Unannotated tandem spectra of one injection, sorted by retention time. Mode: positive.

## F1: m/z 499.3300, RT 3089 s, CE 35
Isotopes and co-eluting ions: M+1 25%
Product m/z	Relative (%)
481.3524	3
413.9082	3
411.2529	75
397.1977	79
309.0937	19
299.2050	100
281.0804	3
215.1436	2
211.1199	11
197.0160	26
183.1656	17

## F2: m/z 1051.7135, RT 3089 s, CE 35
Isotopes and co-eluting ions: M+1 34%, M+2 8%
Product m/z	Relative (%)
1034.1951	14
1023.5060	86
980.6042	100
767.2319	53
598.7800	19
594.3409	12
470.6528	37

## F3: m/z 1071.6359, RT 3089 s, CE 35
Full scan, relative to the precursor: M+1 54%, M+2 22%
Product m/z	Relative (%)
1055.5498	6
862.9458	5
648.3012	5
568.6683	5
540.6248	6
499.6574	4
498.3213	33
497.4248	100
496.4748	20
479.7549	5
469.3114	4
419.3092	10

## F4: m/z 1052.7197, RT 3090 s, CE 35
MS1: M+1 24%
Product m/z	Relative (%)
1034.3226	65
1024.1818	65
982.0244	35
977.3430	100
966.9141	25
946.5696	33
935.4575	87
926.5067	88
908.2528	14
792.7112	54
772.1978	28
708.1165	16
436.1124	31
419.2338	38

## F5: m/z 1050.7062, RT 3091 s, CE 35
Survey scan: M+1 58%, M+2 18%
Product m/z	Relative (%)
965.5631	57
933.4912	100
791.7261	23
788.1605	21
772.1704	58
457.0635	55

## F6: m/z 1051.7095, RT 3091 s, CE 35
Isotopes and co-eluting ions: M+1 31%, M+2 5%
Product m/z	Relative (%)
955.5103	19
842.4406	24
771.6302	19
754.4691	60
713.5637	100
505.3371	42
485.1740	91

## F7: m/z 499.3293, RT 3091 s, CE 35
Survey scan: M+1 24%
Product m/z	Relative (%)
481.1624	3
480.3985	3
437.0707	2
411.2578	70
397.2135	77
379.0235	4
356.2458	2
309.0343	15
299.0639	100
215.1774	2
211.0645	12
197.0733	25

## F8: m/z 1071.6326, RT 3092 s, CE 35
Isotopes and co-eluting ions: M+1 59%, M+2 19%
Product m/z	Relative (%)
782.3771	6
499.7302	12
498.4688	44
497.4101	100
496.4571	50
421.4799	4
420.3609	17
339.1879	11

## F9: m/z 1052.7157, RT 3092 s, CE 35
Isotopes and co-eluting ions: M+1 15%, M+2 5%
Product m/z	Relative (%)
949.7203	63
827.6124	69
801.6019	27
605.3188	90
573.6031	100
496.2303	40
486.2369	31
411.3107	29

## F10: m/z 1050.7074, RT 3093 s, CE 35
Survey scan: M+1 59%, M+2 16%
Product m/z	Relative (%)
1023.3319	21
993.8158	29
992.6591	61
965.8230	80
805.5322	100
597.5970	76

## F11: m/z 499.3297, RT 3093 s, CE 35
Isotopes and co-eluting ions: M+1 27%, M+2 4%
Product m/z	Relative (%)
481.3197	6
411.2601	78
397.2217	71
378.9238	2
309.1540	8
299.1756	100
215.1217	3
211.0221	17
197.1211	23
183.1110	10

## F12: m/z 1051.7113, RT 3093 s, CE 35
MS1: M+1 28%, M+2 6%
Product m/z	Relative (%)
1034.5405	89
1007.9871	17
980.5676	26
978.2383	84
843.3132	100
842.5817	74
796.3992	90
743.2944	19
598.4584	12
543.3713	15
538.4639	43
410.1665	22

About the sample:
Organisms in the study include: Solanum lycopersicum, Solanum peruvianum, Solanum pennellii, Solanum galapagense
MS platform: LTQ-FT (Thermo Fisher Scientific)
This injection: organism: Solanum pennellii; tissue: fruit; cultivar: LA0716
Project: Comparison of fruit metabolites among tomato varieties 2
